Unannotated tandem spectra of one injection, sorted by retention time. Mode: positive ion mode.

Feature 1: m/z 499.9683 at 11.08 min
[90.976, 9 | 91.979, 6 | 158.964, 31 | 162.933, 6 | 184.885, 10 | 203.104, 5 | 226.804, 6 | 226.867, 6 | 226.950, 100 | 226.999, 5 | 227.287, 5 | 227.942, 7 | 228.959, 6 | 263.130, 5 | 294.942, 13 | 295.001, 6 | 295.938, 6 | 298.916, 6 | 319.238, 6 | 320.864, 6 | 321.954, 6 | 325.169, 6 | 359.152, 6 | 362.928, 18 | 430.919, 14 | 432.928, 9 | 433.036, 6 | 452.450, 5 | 456.851, 9 | 496.570, 10 | 497.419, 6 | 497.581, 16 | 498.347, 8]

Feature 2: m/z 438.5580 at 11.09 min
[113.139, 59 | 184.883, 49 | 214.253, 65 | 215.251, 96 | 240.184, 48 | 241.151, 52 | 252.194, 41 | 262.894, 52 | 271.319, 60 | 301.127, 56 | 315.154, 40 | 338.349, 56 | 349.299, 61 | 369.185, 53 | 371.155, 100 | 388.158, 55 | 390.176, 47 | 390.841, 59 | 391.928, 49 | 397.329, 63 | 404.214, 61 | 419.433, 56 | 436.346, 40]

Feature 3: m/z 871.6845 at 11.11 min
[158.959, 18 | 184.889, 8 | 226.950, 39 | 251.105, 6 | 353.837, 6 | 401.171, 7 | 430.913, 12 | 452.428, 6 | 458.950, 7 | 460.222, 7 | 477.033, 7 | 492.262, 7 | 498.899, 22 | 508.537, 6 | 520.246, 7 | 522.600, 6 | 524.837, 10 | 525.599, 7 | 533.258, 36 | 534.260, 17 | 566.887, 8 | 575.254, 7 | 592.264, 47 | 593.273, 100 | 594.275, 46 | 594.404, 7 | 603.273, 8 | 702.935, 7 | 704.612, 6 | 739.280, 7 | 751.294, 6 | 761.838, 6 | 832.311, 8 | 838.848, 8 | 868.688, 8 | 869.543, 7]

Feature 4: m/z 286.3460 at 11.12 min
[135.037, 40 | 157.998, 32 | 217.114, 38 | 257.244, 41 | 268.295, 35 | 284.298, 100]

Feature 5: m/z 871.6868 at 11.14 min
[85.968, 6 | 158.964, 11 | 205.205, 6 | 226.949, 56 | 243.950, 7 | 343.203, 6 | 362.923, 14 | 378.910, 6 | 388.854, 6 | 430.906, 13 | 453.937, 5 | 455.323, 8 | 456.332, 7 | 485.404, 5 | 498.900, 14 | 501.399, 6 | 505.230, 6 | 521.269, 6 | 525.121, 6 | 533.174, 6 | 533.256, 35 | 534.256, 28 | 535.278, 5 | 547.290, 7 | 576.777, 5 | 592.264, 35 | 593.274, 100 | 593.362, 6 | 594.283, 29 | 634.864, 6 | 657.431, 5 | 670.391, 5 | 702.854, 6 | 869.551, 6 | 869.603, 5 | 869.681, 8]

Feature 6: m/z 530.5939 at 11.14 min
[91.008, 17 | 133.085, 16 | 158.962, 36 | 162.938, 18 | 203.103, 24 | 220.172, 18 | 222.980, 18 | 226.947, 100 | 227.960, 17 | 249.138, 19 | 253.135, 28 | 266.031, 17 | 295.678, 17 | 299.114, 22 | 346.230, 19 | 346.789, 20 | 352.353, 22 | 362.922, 40 | 366.903, 23 | 430.909, 18 | 434.748, 17 | 463.323, 24 | 488.391, 16 | 496.846, 17 | 501.199, 20 | 517.722, 19 | 527.343, 16 | 528.548, 15]

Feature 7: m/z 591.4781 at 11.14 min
[134.991, 6 | 140.039, 7 | 151.069, 6 | 158.963, 13 | 174.863, 8 | 184.883, 7 | 226.244, 6 | 243.137, 6 | 252.873, 6 | 255.286, 7 | 256.114, 9 | 295.223, 6 | 320.864, 6 | 324.846, 8 | 352.801, 7 | 357.163, 8 | 372.175, 7 | 388.844, 6 | 391.222, 100 | 392.227, 20 | 393.234, 8 | 417.277, 22 | 418.276, 12 | 432.296, 18 | 433.298, 6 | 434.306, 6 | 448.290, 25 | 449.295, 15 | 449.327, 8 | 456.845, 6 | 476.285, 13 | 553.892, 8 | 588.508, 7 | 589.393, 20 | 589.454, 8 | 589.464, 11]

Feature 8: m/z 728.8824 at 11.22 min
[132.979, 7 | 158.964, 9 | 201.162, 9 | 205.070, 9 | 215.004, 8 | 226.947, 32 | 226.987, 9 | 234.143, 9 | 248.165, 8 | 253.882, 9 | 318.850, 8 | 320.858, 13 | 330.079, 8 | 339.991, 10 | 362.933, 7 | 390.204, 8 | 394.245, 10 | 397.058, 8 | 456.831, 14 | 489.816, 9 | 542.358, 9 | 592.811, 10 | 601.437, 8 | 622.644, 8 | 658.840, 8 | 662.607, 16 | 663.596, 13 | 685.434, 100 | 685.574, 8 | 685.611, 11 | 686.226, 10 | 686.434, 60 | 686.711, 8 | 686.763, 8 | 687.442, 12 | 726.612, 8]

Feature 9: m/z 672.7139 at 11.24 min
[158.962, 13 | 184.888, 11 | 200.949, 9 | 213.183, 10 | 226.948, 18 | 252.867, 12 | 294.118, 8 | 301.167, 9 | 313.163, 11 | 324.170, 11 | 339.183, 9 | 353.817, 10 | 377.232, 12 | 380.176, 9 | 398.106, 9 | 430.957, 11 | 465.218, 10 | 498.894, 9 | 499.905, 9 | 507.181, 10 | 513.308, 9 | 602.846, 12 | 605.547, 9 | 642.470, 10 | 647.763, 12 | 650.851, 9 | 668.323, 10 | 669.146, 10 | 669.363, 8 | 669.460, 98 | 669.963, 100 | 670.116, 11 | 670.373, 14 | 670.470, 53 | 670.591, 14 | 670.967, 27]

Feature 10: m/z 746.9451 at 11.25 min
[226.950, 3 | 353.986, 1 | 398.734, 1 | 430.915, 1 | 490.713, 1 | 643.843, 1 | 651.822, 1 | 653.302, 1 | 693.346, 6 | 694.364, 2 | 695.361, 1 | 709.377, 100 | 709.914, 1 | 710.383, 33 | 710.508, 1 | 711.375, 15 | 713.581, 1 | 744.808, 2]

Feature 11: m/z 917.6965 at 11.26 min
[226.948, 60 | 235.131, 19 | 242.920, 24 | 243.934, 19 | 254.199, 19 | 362.926, 51 | 363.240, 19 | 467.530, 17 | 494.567, 25 | 498.977, 19 | 503.242, 36 | 504.246, 37 | 505.247, 21 | 521.242, 22 | 522.249, 18 | 522.846, 21 | 547.232, 26 | 552.269, 17 | 565.244, 57 | 566.245, 24 | 579.261, 100 | 580.260, 53 | 581.253, 23 | 592.272, 18 | 606.249, 48 | 607.253, 49 | 608.252, 19 | 639.276, 86 | 640.281, 34 | 648.479, 19 | 648.839, 20 | 702.861, 24 | 885.569, 61 | 886.553, 26 | 887.549, 18 | 915.706, 22]

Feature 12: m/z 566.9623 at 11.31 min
[145.115, 6 | 157.097, 7 | 158.962, 30 | 159.111, 7 | 160.970, 9 | 167.108, 7 | 169.095, 7 | 171.075, 7 | 177.161, 6 | 180.068, 6 | 184.118, 7 | 186.976, 9 | 203.100, 7 | 205.153, 8 | 226.949, 100 | 232.929, 6 | 270.199, 7 | 281.181, 7 | 282.337, 7 | 284.145, 7 | 294.940, 17 | 296.945, 7 | 333.941, 7 | 340.098, 7 | 340.153, 7 | 351.229, 6 | 362.923, 48 | 364.928, 8 | 368.811, 7 | 407.214, 7 | 418.823, 8 | 430.912, 39 | 448.284, 7 | 457.314, 7 | 530.529, 9 | 564.646, 7]

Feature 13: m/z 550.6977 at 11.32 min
[123.114, 3 | 128.061, 3 | 132.989, 3 | 158.958, 4 | 173.128, 4 | 191.147, 4 | 203.107, 5 | 205.085, 3 | 208.132, 4 | 210.132, 3 | 215.174, 4 | 226.945, 3 | 252.049, 3 | 252.868, 3 | 260.846, 4 | 263.150, 3 | 282.320, 6 | 308.329, 3 | 321.211, 4 | 333.047, 3 | 344.875, 3 | 370.878, 3 | 413.265, 3 | 428.301, 4 | 439.078, 3 | 441.220, 16 | 442.220, 4 | 475.294, 4 | 497.275, 100 | 497.560, 3 | 498.282, 22 | 503.335, 3 | 508.539, 10 | 509.552, 5 | 548.350, 4 | 550.692, 3]

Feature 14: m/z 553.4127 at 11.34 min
[145.098, 4 | 155.088, 4 | 157.104, 4 | 158.971, 4 | 167.141, 4 | 197.126, 6 | 203.102, 6 | 207.117, 4 | 216.182, 3 | 218.921, 4 | 226.949, 6 | 241.764, 4 | 242.250, 5 | 242.284, 4 | 282.280, 4 | 291.106, 4 | 441.212, 18 | 442.219, 10 | 443.226, 5 | 448.799, 4 | 455.316, 5 | 464.515, 6 | 496.566, 4 | 497.278, 100 | 497.362, 5 | 497.602, 4 | 498.280, 45 | 499.195, 4 | 508.544, 10 | 509.549, 10 | 517.826, 4 | 535.562, 4 | 550.636, 9 | 551.421, 5 | 551.473, 4 | 551.633, 7]

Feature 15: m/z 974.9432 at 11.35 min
[118.126, 11 | 147.120, 11 | 154.122, 9 | 226.949, 100 | 227.960, 11 | 282.227, 9 | 284.018, 10 | 294.935, 17 | 339.141, 9 | 362.922, 55 | 375.176, 8 | 395.369, 8 | 402.856, 8 | 424.816, 9 | 430.910, 36 | 458.976, 8 | 468.534, 12 | 469.323, 9 | 503.250, 8 | 511.338, 9 | 567.886, 21 | 574.141, 10 | 581.346, 8 | 605.462, 8 | 608.865, 8 | 612.692, 9 | 634.868, 12 | 671.190, 9 | 673.639, 8 | 702.868, 14 | 727.912, 8 | 837.550, 8 | 838.834, 29 | 906.845, 12 | 907.847, 8 | 920.804, 8]

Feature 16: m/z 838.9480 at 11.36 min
[158.964, 18 | 181.042, 9 | 218.922, 10 | 226.950, 100 | 248.135, 9 | 261.149, 8 | 294.940, 21 | 304.227, 10 | 307.168, 8 | 333.779, 8 | 362.924, 29 | 363.875, 8 | 363.921, 8 | 383.173, 9 | 388.882, 8 | 390.191, 10 | 394.346, 8 | 405.943, 8 | 428.954, 10 | 430.917, 28 | 441.143, 7 | 498.902, 18 | 507.373, 8 | 561.876, 8 | 564.928, 8 | 566.886, 29 | 566.960, 9 | 567.894, 14 | 634.875, 17 | 637.007, 8 | 702.869, 19 | 703.866, 11 | 769.685, 8 | 802.829, 7 | 835.572, 11 | 836.355, 8]

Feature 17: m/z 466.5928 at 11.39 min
[102.104, 37 | 128.957, 35 | 158.961, 72 | 184.884, 41 | 226.952, 77 | 227.945, 37 | 241.090, 37 | 242.241, 100 | 242.282, 73 | 312.313, 32 | 321.329, 39 | 344.366, 41 | 373.448, 38 | 388.116, 41 | 394.218, 39 | 400.232, 37 | 430.934, 33 | 440.147, 32 | 457.132, 41 | 464.318, 33 | 464.472, 64 | 464.514, 29]

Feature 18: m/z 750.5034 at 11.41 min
[158.961, 1 | 226.949, 5 | 337.214, 1 | 362.923, 3 | 430.912, 2 | 542.750, 1 | 570.876, 1 | 653.315, 1 | 693.342, 5 | 694.348, 2 | 709.378, 100 | 710.381, 41 | 711.376, 58 | 711.617, 1 | 712.380, 20 | 713.375, 4 | 714.222, 1 | 714.375, 1 | 746.839, 2 | 747.514, 1 | 747.841, 2 | 750.497, 1]

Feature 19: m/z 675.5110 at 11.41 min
[146.119, 27 | 200.945, 20 | 207.093, 18 | 210.137, 19 | 226.947, 100 | 242.924, 20 | 267.086, 18 | 289.199, 19 | 294.934, 22 | 297.126, 18 | 311.113, 22 | 366.367, 22 | 368.336, 20 | 371.149, 20 | 372.200, 19 | 383.322, 23 | 404.912, 22 | 418.935, 18 | 438.134, 20 | 466.118, 23 | 472.893, 19 | 474.314, 20 | 499.900, 19 | 547.160, 18 | 604.861, 20 | 607.404, 34 | 608.407, 21 | 640.458, 20 | 645.257, 19 | 647.180, 23 | 672.105, 20 | 672.624, 35 | 673.463, 28 | 673.560, 22 | 673.631, 58 | 673.974, 19]

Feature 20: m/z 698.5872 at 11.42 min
[119.078, 26 | 120.083, 11 | 145.098, 9 | 158.961, 80 | 159.965, 17 | 207.124, 13 | 217.107, 9 | 226.948, 87 | 257.165, 9 | 266.881, 10 | 275.164, 11 | 277.172, 10 | 285.054, 9 | 294.932, 17 | 295.187, 9 | 307.288, 12 | 336.224, 9 | 362.926, 35 | 363.932, 12 | 420.305, 11 | 422.679, 11 | 427.962, 10 | 430.912, 100 | 431.921, 9 | 464.843, 9 | 498.900, 18 | 527.456, 9 | 560.995, 10 | 566.891, 26 | 592.811, 9 | 630.569, 15 | 639.406, 10 | 652.446, 9 | 682.589, 10 | 695.641, 11 | 696.691, 9]

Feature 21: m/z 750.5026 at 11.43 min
[146.151, 1 | 159.002, 1 | 226.999, 3 | 242.975, 2 | 285.219, 1 | 363.011, 2 | 380.011, 1 | 388.935, 1 | 394.292, 1 | 431.008, 2 | 448.003, 1 | 499.007, 2 | 602.859, 1 | 605.849, 1 | 619.623, 1 | 653.452, 1 | 693.496, 4 | 694.507, 2 | 695.507, 1 | 696.506, 1 | 709.456, 1 | 709.535, 100 | 710.277, 2 | 710.540, 35 | 711.451, 2 | 711.536, 46 | 711.649, 1 | 711.742, 1 | 712.121, 1 | 712.539, 18 | 712.653, 2 | 713.545, 5 | 714.534, 1 | 714.599, 1 | 747.003, 1 | 748.016, 3]

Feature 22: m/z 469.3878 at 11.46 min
[135.072, 82 | 158.996, 86 | 217.200, 82 | 226.995, 65 | 242.303, 74 | 256.320, 61 | 269.060, 82 | 312.266, 61 | 337.257, 98 | 367.335, 79 | 417.906, 65 | 422.284, 81 | 438.304, 82 | 466.344, 84 | 466.413, 77 | 466.721, 84 | 467.208, 100 | 467.402, 98 | 467.461, 79]

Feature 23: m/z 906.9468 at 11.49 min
[83.944, 6 | 141.100, 6 | 158.997, 13 | 196.149, 7 | 227.002, 100 | 228.003, 8 | 229.002, 11 | 295.006, 10 | 363.006, 39 | 364.007, 8 | 365.024, 6 | 386.360, 8 | 394.427, 6 | 431.010, 9 | 495.382, 7 | 499.015, 20 | 547.405, 6 | 549.405, 6 | 566.373, 5 | 567.006, 8 | 568.030, 6 | 623.553, 7 | 624.443, 5 | 635.025, 33 | 701.081, 5 | 703.023, 15 | 704.029, 5 | 739.738, 6 | 771.030, 23 | 772.053, 5 | 779.761, 5 | 842.064, 7 | 885.842, 6 | 886.738, 9 | 902.835, 7 | 904.879, 5]

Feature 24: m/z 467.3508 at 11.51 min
[116.019, 32 | 125.092, 36 | 139.166, 29 | 158.998, 100 | 172.807, 34 | 174.112, 33 | 186.902, 26 | 214.264, 30 | 226.999, 79 | 227.180, 31 | 230.112, 29 | 242.304, 24 | 261.872, 29 | 297.282, 26 | 331.260, 26 | 341.287, 27 | 350.896, 31 | 355.059, 29 | 398.391, 29 | 424.360, 34 | 441.729, 39 | 448.237, 37 | 448.465, 40 | 458.916, 39 | 464.318, 32 | 465.309, 31 | 465.353, 32 | 465.487, 37]

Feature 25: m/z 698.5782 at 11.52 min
[119.107, 9 | 158.999, 17 | 227.002, 100 | 245.012, 8 | 257.130, 7 | 259.183, 7 | 293.041, 7 | 295.003, 18 | 333.353, 8 | 363.007, 30 | 381.400, 9 | 402.214, 8 | 409.324, 7 | 413.499, 6 | 421.393, 6 | 422.988, 7 | 423.405, 8 | 428.999, 8 | 431.015, 57 | 432.010, 8 | 438.388, 8 | 486.258, 7 | 499.018, 15 | 536.649, 6 | 565.436, 7 | 567.016, 42 | 583.595, 6 | 630.728, 7 | 632.774, 9 | 634.548, 7 | 634.874, 6 | 635.013, 11 | 639.728, 7 | 679.156, 6 | 686.334, 6 | 696.658, 7]

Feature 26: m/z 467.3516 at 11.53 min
[123.934, 31 | 125.093, 30 | 134.071, 35 | 158.961, 53 | 216.917, 37 | 226.949, 89 | 242.244, 31 | 242.285, 32 | 265.948, 33 | 277.083, 29 | 294.941, 31 | 297.222, 29 | 313.212, 31 | 316.330, 37 | 326.270, 36 | 349.230, 29 | 357.130, 31 | 374.149, 37 | 397.042, 29 | 400.341, 35 | 418.140, 35 | 428.023, 29 | 429.028, 31 | 430.906, 31 | 447.354, 53 | 452.862, 30 | 463.779, 29 | 464.514, 59 | 465.206, 37 | 465.368, 100 | 465.482, 33 | 465.519, 43]

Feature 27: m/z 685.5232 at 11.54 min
[107.964, 45 | 127.076, 45 | 137.089, 44 | 140.902, 47 | 226.946, 82 | 229.083, 63 | 243.166, 54 | 250.178, 47 | 298.262, 44 | 337.148, 56 | 353.828, 45 | 362.921, 60 | 369.260, 51 | 375.220, 47 | 416.230, 57 | 430.241, 45 | 430.906, 42 | 447.343, 45 | 456.848, 51 | 464.280, 48 | 479.848, 44 | 488.445, 53 | 549.177, 39 | 549.406, 44 | 569.968, 39 | 608.969, 48 | 619.526, 79 | 620.378, 40 | 620.928, 52 | 653.641, 39 | 660.779, 40 | 682.456, 100 | 682.593, 44 | 683.439, 73 | 683.629, 44]

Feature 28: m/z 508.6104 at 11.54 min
[173.085, 40 | 199.049, 37 | 228.250, 50 | 242.282, 39 | 249.137, 36 | 256.259, 55 | 256.300, 41 | 268.300, 41 | 269.064, 41 | 270.306, 42 | 278.280, 42 | 284.284, 45 | 285.304, 41 | 294.927, 38 | 302.028, 41 | 303.042, 58 | 306.932, 39 | 310.309, 43 | 312.329, 35 | 341.365, 38 | 343.139, 35 | 355.376, 38 | 406.943, 37 | 435.168, 49 | 442.892, 37 | 443.290, 41 | 461.330, 38 | 464.525, 53 | 466.486, 36 | 468.501, 36 | 469.255, 45 | 469.322, 100 | 487.345, 45 | 490.532, 38 | 505.416, 43 | 506.527, 64]

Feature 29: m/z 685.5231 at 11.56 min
[88.007, 28 | 115.107, 39 | 158.959, 71 | 163.074, 25 | 174.149, 34 | 181.126, 25 | 226.947, 100 | 232.202, 31 | 243.134, 27 | 243.176, 28 | 244.141, 25 | 244.172, 32 | 245.087, 28 | 249.142, 24 | 252.088, 25 | 265.915, 25 | 361.332, 37 | 362.921, 47 | 363.928, 28 | 379.905, 55 | 389.192, 25 | 418.950, 27 | 420.871, 40 | 430.911, 69 | 454.973, 32 | 483.192, 25 | 551.931, 26 | 566.886, 53 | 575.869, 24 | 618.757, 29 | 619.415, 29 | 619.560, 31 | 620.540, 29 | 665.467, 27 | 667.595, 25 | 669.432, 36]

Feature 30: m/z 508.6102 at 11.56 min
[144.133, 45 | 161.998, 52 | 226.945, 38 | 239.227, 35 | 242.285, 37 | 243.283, 42 | 256.262, 65 | 257.144, 33 | 257.247, 36 | 268.114, 38 | 270.302, 30 | 276.784, 46 | 276.949, 39 | 284.293, 100 | 329.175, 52 | 340.973, 40 | 366.894, 29 | 368.384, 29 | 372.165, 28 | 440.151, 35 | 447.771, 35 | 453.773, 34 | 464.524, 43 | 465.305, 37 | 466.482, 35 | 467.385, 35 | 469.319, 36 | 469.334, 78 | 470.322, 58 | 482.479, 52 | 492.163, 34 | 500.156, 51 | 505.423, 40 | 506.501, 53 | 506.577, 55]

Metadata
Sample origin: Cyanobacteria
MS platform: maXis
Preparation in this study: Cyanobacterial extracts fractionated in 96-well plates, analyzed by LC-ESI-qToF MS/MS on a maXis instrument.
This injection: method: LC-ESI-qToF MS/MS, maXis
Study: Cyanobacteria
